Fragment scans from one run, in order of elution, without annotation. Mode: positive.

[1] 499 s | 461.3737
mz:111.005 int:51.0
mz:125.026 int:44.0
mz:140.997 int:42.0
mz:195.134 int:46.0
mz:222.120 int:46.0
mz:228.174 int:53.0
mz:249.183 int:57.0
mz:253.160 int:47.0
mz:280.693 int:51.0
mz:301.061 int:45.0
mz:308.119 int:44.0
mz:324.138 int:43.0
mz:399.360 int:78.0
mz:406.175 int:51.0
mz:423.233 int:45.0
mz:458.353 int:44.0
mz:459.301 int:61.0
mz:459.344 int:100.0

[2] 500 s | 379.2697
mz:98.985 int:100.0
mz:109.101 int:88.6
mz:127.118 int:45.6
mz:135.042 int:49.4
mz:147.964 int:77.2
mz:151.073 int:50.6
mz:151.114 int:67.1
mz:155.034 int:46.8
mz:158.195 int:53.2
mz:191.187 int:49.4
mz:199.142 int:50.6
mz:205.109 int:58.3
mz:211.150 int:58.3
mz:223.228 int:48.1
mz:225.070 int:62.0
mz:292.196 int:54.4
mz:363.208 int:94.9
mz:377.215 int:46.8

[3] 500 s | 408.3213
mz:108.040 int:43.0
mz:109.101 int:24.9
mz:112.997 int:48.0
mz:150.089 int:27.1
mz:157.102 int:37.5
mz:178.120 int:42.1
mz:184.029 int:21.3
mz:190.030 int:21.7
mz:206.149 int:52.9
mz:221.116 int:25.8
mz:248.170 int:36.6
mz:250.180 int:100.0
mz:251.177 int:36.2
mz:263.192 int:21.7
mz:266.170 int:24.4
mz:287.119 int:22.6
mz:308.147 int:21.3
mz:406.263 int:33.9

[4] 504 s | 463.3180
mz:151.039 int:100.0
mz:155.107 int:76.7
mz:171.062 int:68.5
mz:171.114 int:72.6
mz:175.128 int:64.4
mz:176.107 int:64.4
mz:185.115 int:65.8
mz:203.101 int:71.2
mz:216.104 int:75.3
mz:239.192 int:69.8
mz:244.137 int:67.1
mz:247.072 int:67.1
mz:250.153 int:65.8
mz:273.190 int:74.0
mz:375.342 int:67.1
mz:415.236 int:74.0
mz:461.309 int:67.1
mz:461.356 int:94.5

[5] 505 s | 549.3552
mz:119.126 int:38.1
mz:147.083 int:44.0
mz:225.081 int:36.6
mz:276.165 int:100.0
mz:286.154 int:42.5
mz:291.274 int:38.1
mz:322.179 int:41.8
mz:325.087 int:37.3
mz:341.289 int:38.1
mz:363.236 int:44.0
mz:378.222 int:38.8
mz:384.212 int:35.8
mz:481.265 int:46.2
mz:484.426 int:37.3
mz:489.313 int:66.4
mz:546.356 int:37.3
mz:547.345 int:44.8
mz:547.380 int:47.7

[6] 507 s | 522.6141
mz:123.044 int:100.0
mz:135.005 int:75.4
mz:145.092 int:86.9
mz:153.168 int:88.5
mz:173.127 int:95.1
mz:177.091 int:100.0
mz:179.067 int:77.1
mz:212.103 int:93.4
mz:247.160 int:86.9
mz:251.128 int:77.1
mz:271.319 int:85.3
mz:384.236 int:93.4
mz:389.313 int:88.5
mz:401.227 int:95.1
mz:423.348 int:93.4
mz:459.303 int:75.4
mz:501.329 int:78.7
mz:519.404 int:93.4

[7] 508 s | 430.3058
mz:109.966 int:40.0
mz:130.156 int:40.0
mz:154.001 int:35.6
mz:158.958 int:30.4
mz:191.104 int:31.9
mz:201.154 int:30.4
mz:231.093 int:33.4
mz:232.211 int:32.6
mz:251.159 int:34.1
mz:261.135 int:31.1
mz:312.293 int:36.3
mz:318.166 int:100.0
mz:322.105 int:42.2
mz:328.141 int:43.0
mz:347.228 int:30.4
mz:372.224 int:31.1
mz:373.232 int:31.9
mz:428.327 int:43.0

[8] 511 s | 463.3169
mz:122.982 int:32.7
mz:125.024 int:28.7
mz:187.116 int:32.2
mz:188.060 int:28.1
mz:190.123 int:28.7
mz:234.220 int:29.8
mz:249.192 int:31.6
mz:251.163 int:32.2
mz:253.122 int:28.1
mz:261.062 int:31.6
mz:279.052 int:30.4
mz:282.139 int:28.1
mz:306.204 int:43.8
mz:354.183 int:28.1
mz:402.221 int:28.1
mz:417.268 int:35.7
mz:443.351 int:64.3
mz:461.354 int:100.0

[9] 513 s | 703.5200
mz:225.168 int:6.6
mz:355.248 int:21.7
mz:356.252 int:6.5
mz:362.295 int:6.9
mz:367.117 int:6.7
mz:371.223 int:100.0
mz:372.228 int:25.7
mz:373.236 int:8.4
mz:373.246 int:6.2
mz:377.240 int:8.4
mz:389.229 int:12.3
mz:390.246 int:6.0
mz:406.965 int:6.3
mz:423.332 int:6.6
mz:477.315 int:6.2
mz:699.972 int:15.0
mz:701.281 int:7.2
mz:703.521 int:6.7

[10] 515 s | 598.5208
mz:109.069 int:46.9
mz:121.102 int:40.6
mz:137.095 int:43.3
mz:181.119 int:42.4
mz:183.117 int:45.0
mz:191.146 int:43.3
mz:192.861 int:43.3
mz:219.214 int:45.0
mz:227.195 int:41.5
mz:257.268 int:44.1
mz:274.169 int:46.0
mz:278.208 int:48.7
mz:283.191 int:100.0
mz:311.159 int:41.5
mz:329.257 int:43.3
mz:342.729 int:58.6
mz:565.864 int:43.3
mz:596.357 int:49.5

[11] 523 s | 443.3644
mz:111.082 int:31.3
mz:121.066 int:32.1
mz:128.951 int:33.6
mz:139.080 int:32.8
mz:168.152 int:36.7
mz:177.094 int:33.6
mz:177.113 int:32.8
mz:211.122 int:33.6
mz:235.117 int:37.4
mz:251.097 int:45.8
mz:261.226 int:41.2
mz:311.152 int:33.6
mz:323.214 int:32.8
mz:325.254 int:32.8
mz:333.318 int:32.1
mz:347.166 int:32.1
mz:441.322 int:32.1
mz:441.360 int:100.0

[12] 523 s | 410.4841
mz:95.077 int:44.2
mz:107.086 int:50.0
mz:108.905 int:47.1
mz:123.117 int:47.1
mz:126.097 int:42.3
mz:135.079 int:92.3
mz:141.123 int:42.3
mz:161.119 int:44.2
mz:167.046 int:49.0
mz:173.125 int:43.3
mz:180.108 int:42.3
mz:186.215 int:87.5
mz:189.087 int:75.0
mz:229.119 int:43.3
mz:229.157 int:56.7
mz:353.283 int:100.0
mz:363.409 int:46.1
mz:371.931 int:46.1

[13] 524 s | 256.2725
mz:45.923 int:26.9
mz:73.959 int:23.1
mz:97.103 int:24.2
mz:98.096 int:100.0
mz:99.104 int:34.9
mz:104.998 int:24.7
mz:112.113 int:36.0
mz:126.119 int:24.7
mz:133.100 int:22.0
mz:149.136 int:23.1
mz:161.099 int:21.0
mz:163.070 int:25.8
mz:178.991 int:29.6
mz:184.115 int:23.1
mz:197.209 int:23.1
mz:210.223 int:22.6
mz:224.149 int:22.0
mz:238.258 int:23.1

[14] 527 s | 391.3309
mz:97.089 int:32.7
mz:107.094 int:33.3
mz:109.904 int:30.9
mz:123.077 int:88.3
mz:147.105 int:25.9
mz:149.023 int:25.9
mz:157.103 int:29.6
mz:165.061 int:32.7
mz:165.135 int:31.5
mz:175.105 int:30.2
mz:179.145 int:100.0
mz:205.104 int:33.3
mz:210.085 int:29.6
mz:221.154 int:42.0
mz:268.181 int:25.9
mz:291.221 int:26.5
mz:359.298 int:27.8
mz:389.246 int:75.9

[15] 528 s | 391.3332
mz:50.021 int:30.8
mz:121.100 int:28.9
mz:123.080 int:48.1
mz:149.028 int:32.1
mz:154.132 int:26.3
mz:164.088 int:32.7
mz:179.143 int:55.8
mz:181.126 int:31.4
mz:211.150 int:26.9
mz:212.958 int:30.1
mz:247.166 int:30.8
mz:250.169 int:30.8
mz:267.145 int:32.1
mz:327.122 int:32.1
mz:336.268 int:32.1
mz:363.159 int:27.6
mz:389.077 int:34.6
mz:389.240 int:100.0

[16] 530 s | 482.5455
mz:104.104 int:48.9
mz:111.119 int:46.7
mz:123.084 int:50.0
mz:126.136 int:48.9
mz:184.072 int:48.9
mz:198.193 int:51.1
mz:207.074 int:66.3
mz:254.283 int:73.9
mz:255.286 int:100.0
mz:258.269 int:76.1
mz:267.226 int:59.8
mz:296.142 int:50.0
mz:317.191 int:46.7
mz:329.155 int:51.1
mz:349.211 int:50.0
mz:457.308 int:46.7
mz:464.524 int:52.2
mz:465.546 int:50.0

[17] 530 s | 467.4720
mz:124.119 int:38.2
mz:180.188 int:30.3
mz:182.196 int:29.1
mz:198.235 int:29.1
mz:208.202 int:30.9
mz:211.194 int:32.1
mz:237.129 int:29.7
mz:241.272 int:33.9
mz:254.278 int:30.9
mz:267.237 int:31.5
mz:280.302 int:61.2
mz:406.439 int:58.8
mz:407.435 int:31.5
mz:432.423 int:82.4
mz:449.444 int:100.0
mz:450.432 int:39.4
mz:451.448 int:37.6
mz:465.277 int:35.8

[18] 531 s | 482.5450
mz:104.104 int:41.3
mz:109.104 int:76.9
mz:123.078 int:42.3
mz:153.987 int:57.7
mz:184.072 int:59.6
mz:193.124 int:42.3
mz:194.096 int:46.1
mz:195.165 int:49.0
mz:254.280 int:94.2
mz:258.273 int:70.2
mz:263.159 int:41.3
mz:270.307 int:53.8
mz:293.133 int:43.3
mz:329.105 int:51.9
mz:339.223 int:42.3
mz:371.236 int:43.3
mz:464.512 int:100.0
mz:480.507 int:65.4

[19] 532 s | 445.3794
mz:108.051 int:43.8
mz:123.038 int:43.8
mz:125.060 int:50.0
mz:163.073 int:42.7
mz:203.028 int:53.1
mz:287.123 int:43.8
mz:291.157 int:50.0
mz:299.179 int:42.7
mz:301.144 int:57.3
mz:301.742 int:64.6
mz:319.180 int:46.9
mz:329.135 int:50.0
mz:346.125 int:42.7
mz:360.271 int:44.8
mz:371.221 int:50.0
mz:385.155 int:39.6
mz:443.285 int:53.1
mz:443.348 int:100.0

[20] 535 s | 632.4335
mz:226.949 int:46.8
mz:227.952 int:53.2
mz:231.212 int:52.3
mz:233.080 int:78.0
mz:269.103 int:100.0
mz:279.159 int:44.9
mz:288.189 int:51.4
mz:290.151 int:46.8
mz:293.169 int:72.5
mz:305.168 int:45.9
mz:326.195 int:44.9
mz:333.131 int:45.9
mz:344.712 int:45.9
mz:382.243 int:46.8
mz:505.374 int:48.6
mz:629.473 int:73.4
mz:629.543 int:45.9
mz:630.411 int:96.3

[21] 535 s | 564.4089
mz:123.095 int:61.6
mz:135.075 int:59.3
mz:197.080 int:100.0
mz:212.182 int:58.1
mz:226.952 int:95.3
mz:232.910 int:58.1
mz:285.103 int:66.3
mz:370.257 int:59.3
mz:391.328 int:60.4
mz:393.192 int:79.1
mz:452.259 int:59.3
mz:465.901 int:60.4
mz:482.376 int:75.6
mz:483.370 int:59.3
mz:499.159 int:60.4
mz:505.369 int:80.2
mz:521.596 int:63.9
mz:561.415 int:98.8

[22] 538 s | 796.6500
mz:126.139 int:7.6
mz:131.071 int:8.5
mz:184.071 int:100.0
mz:185.075 int:12.1
mz:286.307 int:9.8
mz:299.919 int:8.0
mz:329.246 int:8.0
mz:373.887 int:7.6
mz:431.169 int:8.0
mz:459.419 int:8.3
mz:482.525 int:8.0
mz:510.570 int:9.4
mz:519.841 int:9.0
mz:557.149 int:8.1
mz:591.284 int:8.3
mz:633.388 int:8.0
mz:794.486 int:10.3
mz:796.639 int:17.9

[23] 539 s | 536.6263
mz:109.066 int:70.1
mz:143.082 int:58.4
mz:149.130 int:100.0
mz:163.149 int:58.4
mz:165.166 int:68.8
mz:182.133 int:66.2
mz:236.122 int:100.0
mz:264.268 int:61.0
mz:265.149 int:63.6
mz:270.305 int:58.4
mz:283.200 int:59.7
mz:293.185 int:63.6
mz:319.994 int:63.6
mz:356.987 int:62.3
mz:380.796 int:67.5
mz:443.371 int:61.0
mz:447.286 int:66.2
mz:506.925 int:58.4

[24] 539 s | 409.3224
mz:107.088 int:44.1
mz:123.040 int:36.2
mz:133.102 int:100.0
mz:134.109 int:44.1
mz:137.127 int:37.8
mz:157.072 int:37.0
mz:189.090 int:52.7
mz:191.107 int:34.6
mz:201.166 int:39.4
mz:204.107 int:36.2
mz:215.150 int:40.2
mz:225.122 int:35.4
mz:243.140 int:34.6
mz:263.166 int:40.2
mz:280.147 int:33.9
mz:280.197 int:35.4
mz:369.206 int:63.8
mz:371.174 int:36.2

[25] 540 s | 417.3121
mz:109.101 int:100.0
mz:132.050 int:47.5
mz:149.139 int:59.6
mz:153.057 int:56.5
mz:161.091 int:45.5
mz:165.173 int:41.4
mz:176.026 int:45.5
mz:199.145 int:48.5
mz:210.180 int:40.4
mz:277.170 int:54.5
mz:285.163 int:44.4
mz:285.785 int:46.5
mz:288.182 int:52.5
mz:292.159 int:43.4
mz:361.151 int:47.5
mz:374.268 int:57.6
mz:376.207 int:42.4
mz:395.195 int:51.5

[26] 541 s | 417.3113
mz:108.090 int:51.9
mz:116.062 int:48.1
mz:123.042 int:43.5
mz:131.043 int:42.6
mz:149.026 int:36.1
mz:155.003 int:48.1
mz:159.119 int:44.4
mz:179.102 int:39.8
mz:193.124 int:36.1
mz:221.104 int:43.5
mz:249.116 int:41.7
mz:295.167 int:54.6
mz:364.285 int:43.5
mz:379.457 int:43.5
mz:385.263 int:100.0
mz:386.268 int:60.2
mz:415.230 int:38.0
mz:415.295 int:38.9

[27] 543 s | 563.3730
mz:179.069 int:50.0
mz:180.073 int:35.6
mz:197.081 int:93.5
mz:226.951 int:26.2
mz:227.090 int:25.2
mz:232.132 int:40.6
mz:239.096 int:25.7
mz:261.847 int:25.2
mz:391.210 int:57.9
mz:503.326 int:46.0
mz:504.337 int:48.0
mz:532.368 int:25.7
mz:560.390 int:100.0
mz:561.318 int:46.5
mz:561.338 int:30.2
mz:561.358 int:57.4
mz:561.397 int:26.2
mz:561.450 int:54.9

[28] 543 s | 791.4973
mz:117.095 int:29.3
mz:184.070 int:100.0
mz:226.952 int:23.9
mz:239.070 int:25.5
mz:297.182 int:27.7
mz:331.261 int:23.9
mz:333.293 int:26.6
mz:338.315 int:24.5
mz:340.152 int:26.6
mz:355.226 int:25.5
mz:371.114 int:22.3
mz:371.164 int:23.9
mz:379.209 int:23.9
mz:381.282 int:21.7
mz:409.258 int:25.0
mz:423.234 int:22.3
mz:677.417 int:35.9
mz:789.463 int:25.0

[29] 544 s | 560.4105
mz:117.076 int:24.3
mz:180.076 int:21.3
mz:190.129 int:24.7
mz:197.079 int:100.0
mz:233.113 int:35.3
mz:236.126 int:43.4
mz:239.096 int:23.0
mz:268.087 int:20.4
mz:335.222 int:22.6
mz:446.254 int:34.9
mz:449.269 int:20.4
mz:451.232 int:21.3
mz:501.395 int:29.8
mz:503.332 int:32.8
mz:557.436 int:33.6
mz:557.480 int:26.0
mz:558.379 int:59.6
mz:558.491 int:35.3

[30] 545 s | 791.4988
mz:117.085 int:56.6
mz:174.180 int:56.6
mz:184.077 int:100.0
mz:200.947 int:55.3
mz:233.175 int:61.8
mz:257.084 int:64.5
mz:267.209 int:61.8
mz:268.160 int:60.5
mz:278.206 int:55.3
mz:380.262 int:59.2
mz:417.296 int:56.6
mz:482.526 int:76.3
mz:493.241 int:65.8
mz:517.264 int:67.1
mz:530.186 int:59.2
mz:561.364 int:60.5
mz:610.411 int:57.9
mz:789.546 int:61.8

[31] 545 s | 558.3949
mz:181.124 int:26.8
mz:195.069 int:28.0
mz:197.080 int:48.0
mz:209.135 int:30.3
mz:236.124 int:48.0
mz:237.133 int:44.0
mz:239.087 int:32.0
mz:254.138 int:33.1
mz:423.231 int:41.7
mz:446.255 int:44.5
mz:448.263 int:100.0
mz:451.207 int:28.6
mz:471.461 int:28.0
mz:485.388 int:37.7
mz:492.826 int:28.0
mz:500.376 int:60.5
mz:555.401 int:28.6
mz:555.888 int:42.3

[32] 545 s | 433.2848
mz:153.050 int:36.4
mz:158.963 int:69.4
mz:163.073 int:33.9
mz:165.085 int:40.5
mz:184.889 int:33.9
mz:188.148 int:33.9
mz:215.124 int:38.0
mz:223.060 int:39.7
mz:230.130 int:43.8
mz:259.124 int:41.3
mz:265.147 int:38.0
mz:278.206 int:34.7
mz:305.172 int:37.2
mz:312.294 int:54.5
mz:345.287 int:60.4
mz:385.269 int:39.7
mz:431.267 int:100.0
mz:431.345 int:72.7

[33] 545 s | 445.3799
mz:107.050 int:63.1
mz:111.046 int:64.6
mz:123.047 int:84.6
mz:165.054 int:63.1
mz:170.088 int:73.8
mz:187.090 int:66.1
mz:191.020 int:69.2
mz:191.042 int:66.1
mz:223.101 int:66.1
mz:251.123 int:86.2
mz:277.118 int:66.1
mz:291.226 int:69.2
mz:305.168 int:67.7
mz:311.136 int:64.6
mz:327.196 int:69.2
mz:341.251 int:63.1
mz:430.403 int:80.0
mz:443.260 int:100.0

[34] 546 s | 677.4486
mz:123.113 int:58.5
mz:143.114 int:69.5
mz:177.105 int:63.4
mz:179.185 int:70.7
mz:250.111 int:59.7
mz:277.184 int:61.0
mz:310.174 int:69.5
mz:417.295 int:70.7
mz:419.247 int:59.7
mz:458.251 int:64.6
mz:477.323 int:95.1
mz:505.309 int:63.4
mz:589.419 int:71.9
mz:613.375 int:90.2
mz:617.396 int:100.0
mz:618.405 int:70.7
mz:674.483 int:78.0
mz:675.442 int:59.7

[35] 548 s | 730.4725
mz:155.063 int:27.4
mz:159.136 int:24.2
mz:213.148 int:24.2
mz:266.099 int:23.7
mz:326.180 int:26.3
mz:387.243 int:25.8
mz:413.208 int:25.8
mz:432.827 int:29.6
mz:477.315 int:100.0
mz:487.368 int:24.2
mz:550.315 int:25.8
mz:565.362 int:27.4
mz:604.502 int:25.3
mz:697.428 int:28.5
mz:709.426 int:24.7
mz:727.480 int:63.4
mz:728.464 int:43.6
mz:728.512 int:30.1

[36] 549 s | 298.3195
mz:105.074 int:77.8
mz:113.048 int:100.0
mz:119.083 int:95.6
mz:123.113 int:95.6
mz:134.098 int:62.2
mz:144.137 int:73.3
mz:164.915 int:68.9
mz:165.066 int:60.0
mz:181.990 int:62.2
mz:185.113 int:55.5
mz:189.000 int:24.4
mz:205.192 int:57.8
mz:238.041 int:40.0

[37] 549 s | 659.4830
mz:172.976 int:39.2
mz:177.158 int:35.4
mz:253.195 int:35.4
mz:278.876 int:35.4
mz:279.090 int:39.2
mz:293.201 int:35.4
mz:306.201 int:37.7
mz:334.115 int:38.5
mz:423.214 int:36.1
mz:466.332 int:38.5
mz:502.325 int:36.9
mz:534.498 int:65.4
mz:564.361 int:45.4
mz:599.433 int:100.0
mz:656.586 int:43.9
mz:657.370 int:37.7
mz:657.428 int:40.0
mz:657.489 int:76.9

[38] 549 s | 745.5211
mz:117.059 int:41.3
mz:157.105 int:50.4
mz:184.073 int:91.7
mz:185.116 int:49.5
mz:186.122 int:51.4
mz:226.949 int:46.8
mz:231.215 int:38.5
mz:264.175 int:39.4
mz:286.304 int:38.5
mz:319.269 int:38.5
mz:350.385 int:43.1
mz:375.336 int:41.3
mz:384.815 int:42.2
mz:393.160 int:44.0
mz:434.129 int:39.4
mz:447.383 int:44.9
mz:478.317 int:100.0
mz:589.399 int:39.4

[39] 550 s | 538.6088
mz:111.118 int:13.3
mz:135.079 int:9.1
mz:137.132 int:9.3
mz:158.971 int:9.5
mz:204.144 int:9.6
mz:218.117 int:10.0
mz:235.163 int:9.3
mz:236.130 int:15.5
mz:252.060 int:10.7
mz:254.138 int:12.4
mz:282.333 int:11.1
mz:469.365 int:11.5
mz:475.309 int:9.1
mz:495.301 int:32.2
mz:496.308 int:19.3
mz:520.583 int:11.3
mz:521.577 int:11.8
mz:536.609 int:100.0

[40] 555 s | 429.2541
mz:109.101 int:76.2
mz:115.075 int:27.8
mz:121.098 int:25.8
mz:122.857 int:27.8
mz:141.165 int:26.5
mz:158.962 int:100.0
mz:178.992 int:35.8
mz:191.104 int:29.2
mz:205.183 int:28.5
mz:227.137 int:29.8
mz:233.003 int:25.8
mz:233.118 int:27.1
mz:295.194 int:26.5
mz:307.186 int:25.2
mz:313.339 int:28.5
mz:375.246 int:27.8
mz:377.199 int:36.4
mz:391.274 int:36.4

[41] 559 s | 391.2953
mz:93.075 int:8.8
mz:109.103 int:14.7
mz:121.026 int:15.7
mz:134.091 int:9.5
mz:135.003 int:8.2
mz:148.979 int:9.0
mz:149.022 int:100.0
mz:168.027 int:8.8
mz:201.005 int:11.6
mz:217.053 int:8.5
mz:279.157 int:15.4
mz:333.158 int:7.9
mz:333.230 int:7.7
mz:349.326 int:9.3
mz:358.326 int:7.9
mz:358.831 int:9.5
mz:389.124 int:9.3
mz:389.251 int:41.1

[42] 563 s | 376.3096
mz:122.031 int:54.2
mz:127.113 int:87.5
mz:206.757 int:66.7
mz:219.126 int:52.8
mz:233.156 int:51.4
mz:261.142 int:57.0
mz:289.123 int:52.8
mz:310.195 int:68.1
mz:315.185 int:100.0
mz:317.205 int:61.1
mz:324.242 int:52.8
mz:340.137 int:57.0
mz:341.206 int:52.8
mz:357.213 int:52.8
mz:359.251 int:58.3
mz:360.289 int:77.8
mz:374.222 int:50.0
mz:374.380 int:58.3

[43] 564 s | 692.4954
mz:125.137 int:20.0
mz:144.075 int:15.9
mz:211.067 int:16.2
mz:226.952 int:20.3
mz:238.947 int:15.9
mz:317.993 int:14.9
mz:357.232 int:15.6
mz:360.324 int:100.0
mz:427.301 int:14.6
mz:438.505 int:17.5
mz:459.863 int:16.5
mz:585.491 int:14.6
mz:610.465 int:16.2
mz:632.457 int:37.1
mz:633.443 int:24.8
mz:689.511 int:17.5
mz:690.463 int:14.6
mz:690.780 int:17.1

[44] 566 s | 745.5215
mz:109.073 int:26.9
mz:151.145 int:26.9
mz:211.168 int:31.1
mz:226.954 int:53.3
mz:268.971 int:28.1
mz:276.170 int:26.9
mz:281.050 int:35.9
mz:286.152 int:28.1
mz:318.165 int:34.1
mz:388.247 int:28.7
mz:412.315 int:28.7
mz:413.255 int:44.9
mz:449.668 int:29.3
mz:544.914 int:30.5
mz:644.462 int:28.7
mz:709.370 int:100.0
mz:710.373 int:35.3
mz:743.554 int:38.9

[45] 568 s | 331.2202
mz:115.970 int:50.9
mz:119.090 int:80.0
mz:121.059 int:69.1
mz:149.133 int:70.9
mz:151.040 int:69.1
mz:164.150 int:80.0
mz:172.105 int:52.7
mz:181.090 int:56.4
mz:201.090 int:74.5
mz:204.113 int:61.8
mz:205.121 int:54.5
mz:211.162 int:87.2
mz:225.145 int:67.3
mz:232.148 int:69.1
mz:263.121 int:100.0
mz:282.876 int:54.5
mz:329.146 int:49.1
mz:329.204 int:67.3

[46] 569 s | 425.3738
mz:97.102 int:59.4
mz:109.097 int:65.2
mz:110.102 int:72.5
mz:123.042 int:87.0
mz:147.091 int:92.8
mz:169.030 int:58.0
mz:172.165 int:71.0
mz:175.110 int:66.7
mz:206.199 int:60.9
mz:233.015 int:66.7
mz:236.131 int:58.0
mz:269.140 int:71.0
mz:292.227 int:65.2
mz:295.143 int:65.2
mz:305.174 int:62.3
mz:319.251 int:60.9
mz:324.324 int:100.0
mz:408.243 int:63.8

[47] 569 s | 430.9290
mz:135.128 int:16.2
mz:158.963 int:98.8
mz:164.152 int:15.4
mz:175.131 int:20.8
mz:226.952 int:100.0
mz:258.118 int:18.9
mz:307.162 int:15.1
mz:317.163 int:17.8
mz:317.214 int:18.9
mz:343.253 int:17.4
mz:349.230 int:15.1
mz:364.228 int:16.2
mz:372.153 int:28.6
mz:389.199 int:15.4
mz:415.355 int:18.2
mz:428.344 int:15.1
mz:429.298 int:30.9
mz:429.357 int:32.4

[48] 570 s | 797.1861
mz:108.086 int:12.3
mz:175.129 int:11.1
mz:177.166 int:10.2
mz:179.102 int:10.2
mz:184.073 int:100.0
mz:221.083 int:13.9
mz:226.950 int:16.6
mz:233.180 int:10.9
mz:249.139 int:10.5
mz:311.929 int:14.1
mz:340.159 int:10.9
mz:342.229 int:10.2
mz:385.182 int:12.3
mz:452.513 int:14.1
mz:456.846 int:14.8
mz:489.308 int:10.9
mz:728.414 int:11.4
mz:795.501 int:24.3

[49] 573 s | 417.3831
mz:109.063 int:57.8
mz:110.102 int:59.0
mz:111.082 int:66.3
mz:116.053 int:48.2
mz:123.082 int:53.0
mz:123.117 int:60.3
mz:150.078 int:59.0
mz:157.095 int:83.2
mz:181.084 int:48.2
mz:191.152 int:54.2
mz:194.965 int:48.2
mz:207.098 int:100.0
mz:260.105 int:48.2
mz:263.166 int:60.3
mz:357.164 int:47.0
mz:359.206 int:53.0
mz:415.138 int:51.8
mz:415.308 int:66.3

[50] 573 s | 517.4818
mz:190.129 int:36.0
mz:193.083 int:32.0
mz:232.127 int:41.2
mz:250.145 int:57.5
mz:278.142 int:40.5
mz:290.292 int:31.4
mz:296.148 int:41.8
mz:307.144 int:47.7
mz:329.197 int:38.6
mz:408.303 int:37.9
mz:445.363 int:32.7
mz:457.406 int:45.8
mz:499.524 int:34.0
mz:514.527 int:64.1
mz:515.364 int:71.9
mz:515.398 int:52.3
mz:515.443 int:79.1
mz:515.530 int:100.0

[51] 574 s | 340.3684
mz:88.085 int:63.9
mz:95.092 int:77.8
mz:96.092 int:61.1
mz:102.092 int:51.4
mz:107.089 int:63.9
mz:109.107 int:79.2
mz:113.095 int:73.7
mz:114.100 int:58.3
mz:125.134 int:61.1
mz:137.098 int:61.1
mz:137.140 int:72.3
mz:144.139 int:61.1
mz:168.173 int:52.8
mz:186.180 int:50.0
mz:210.926 int:51.4
mz:256.252 int:73.7
mz:296.326 int:50.0
mz:338.339 int:100.0

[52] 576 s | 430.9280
mz:90.980 int:39.3
mz:97.064 int:38.4
mz:97.103 int:48.2
mz:142.078 int:46.4
mz:158.962 int:100.0
mz:173.123 int:38.4
mz:192.147 int:37.5
mz:226.950 int:40.2
mz:231.140 int:34.8
mz:295.117 int:35.7
mz:318.225 int:36.6
mz:345.267 int:36.6
mz:361.273 int:41.1
mz:375.175 int:33.0
mz:375.260 int:35.7
mz:429.197 int:36.6
mz:429.261 int:66.9
mz:429.296 int:56.2

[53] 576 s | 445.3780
mz:135.117 int:63.8
mz:156.176 int:63.8
mz:193.083 int:53.8
mz:195.104 int:52.5
mz:231.134 int:65.0
mz:265.147 int:52.5
mz:266.851 int:70.0
mz:319.188 int:55.0
mz:359.263 int:63.8
mz:385.274 int:62.5
mz:387.283 int:71.3
mz:390.245 int:65.0
mz:391.202 int:68.8
mz:403.229 int:55.0
mz:413.226 int:63.8
mz:413.301 int:100.0
mz:443.231 int:92.5
mz:443.279 int:58.8

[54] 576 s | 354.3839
mz:95.085 int:39.3
mz:103.098 int:50.0
mz:109.106 int:46.4
mz:114.081 int:42.8
mz:130.118 int:42.0
mz:146.103 int:37.5
mz:150.097 int:41.1
mz:151.148 int:42.0
mz:158.149 int:40.2
mz:172.168 int:35.7
mz:175.048 int:37.5
mz:179.175 int:35.7
mz:181.076 int:41.1
mz:238.115 int:36.6
mz:238.256 int:42.8
mz:256.255 int:63.4
mz:281.215 int:40.2
mz:284.292 int:100.0

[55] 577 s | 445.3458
mz:107.966 int:51.8
mz:123.084 int:57.8
mz:138.026 int:55.4
mz:174.130 int:61.4
mz:207.153 int:49.4
mz:213.113 int:62.6
mz:219.138 int:54.2
mz:225.106 int:71.1
mz:238.271 int:55.4
mz:319.330 int:54.2
mz:383.204 int:59.1
mz:413.294 int:100.0
mz:429.102 int:54.2
mz:443.213 int:54.2
mz:443.233 int:79.5
mz:443.304 int:72.3
mz:443.318 int:96.4
mz:443.330 int:56.6

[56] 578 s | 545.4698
mz:123.040 int:67.0
mz:247.198 int:49.1
mz:278.182 int:47.2
mz:279.189 int:46.2
mz:375.319 int:74.5
mz:389.330 int:47.2
mz:408.296 int:46.2
mz:417.346 int:49.1
mz:430.381 int:46.2
mz:457.439 int:65.1
mz:483.371 int:47.2
mz:487.411 int:77.4
mz:510.342 int:55.7
mz:511.845 int:51.0
mz:527.441 int:91.5
mz:527.454 int:46.2
mz:542.428 int:57.5
mz:543.440 int:100.0

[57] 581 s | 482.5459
mz:137.133 int:16.0
mz:220.176 int:13.0
mz:226.253 int:14.7
mz:227.252 int:23.0
mz:248.059 int:14.5
mz:253.132 int:12.7
mz:254.283 int:82.1
mz:255.291 int:48.6
mz:257.268 int:15.0
mz:258.278 int:60.1
mz:282.316 int:28.9
mz:286.307 int:32.2
mz:286.802 int:13.0
mz:464.518 int:100.0
mz:465.526 int:26.7
mz:466.514 int:16.5
mz:480.256 int:19.7
mz:480.514 int:77.8

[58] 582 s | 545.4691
mz:135.003 int:29.0
mz:149.096 int:29.0
mz:150.063 int:29.0
mz:201.127 int:29.6
mz:207.216 int:29.0
mz:210.183 int:48.8
mz:235.129 int:30.2
mz:294.163 int:32.1
mz:294.276 int:28.4
mz:390.312 int:30.2
mz:457.444 int:44.4
mz:458.435 int:52.5
mz:483.471 int:34.6
mz:527.460 int:68.5
mz:528.442 int:40.7
mz:543.310 int:58.6
mz:543.441 int:100.0
mz:543.485 int:38.3

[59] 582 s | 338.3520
mz:97.061 int:67.2
mz:109.099 int:62.7
mz:111.080 int:77.6
mz:111.113 int:55.2
mz:129.105 int:61.2
mz:136.118 int:50.8
mz:137.134 int:61.2
mz:156.133 int:53.7
mz:165.980 int:62.7
mz:175.145 int:55.2
mz:184.899 int:65.6
mz:199.145 int:50.8
mz:220.132 int:61.2
mz:221.113 int:80.6
mz:224.888 int:100.0
mz:244.194 int:68.6
mz:293.212 int:70.1
mz:294.204 int:55.2

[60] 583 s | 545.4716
mz:172.110 int:40.5
mz:210.187 int:35.3
mz:235.138 int:38.2
mz:241.010 int:35.3
mz:263.121 int:53.7
mz:273.113 int:36.8
mz:291.143 int:33.8
mz:387.247 int:41.9
mz:391.308 int:33.8
mz:401.336 int:36.8
mz:443.313 int:39.7
mz:457.429 int:58.8
mz:458.446 int:46.3
mz:526.501 int:41.2
mz:527.442 int:58.1
mz:528.450 int:58.1
mz:543.403 int:100.0
mz:543.445 int:76.5

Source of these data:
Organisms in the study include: Acropora, Porites
Instrument: maXis
Setting: Vostok island
Material: coral or algae tissue disc
Extract: 70% methanol
Method: maXis qTOF positive mode
Transect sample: B
Study: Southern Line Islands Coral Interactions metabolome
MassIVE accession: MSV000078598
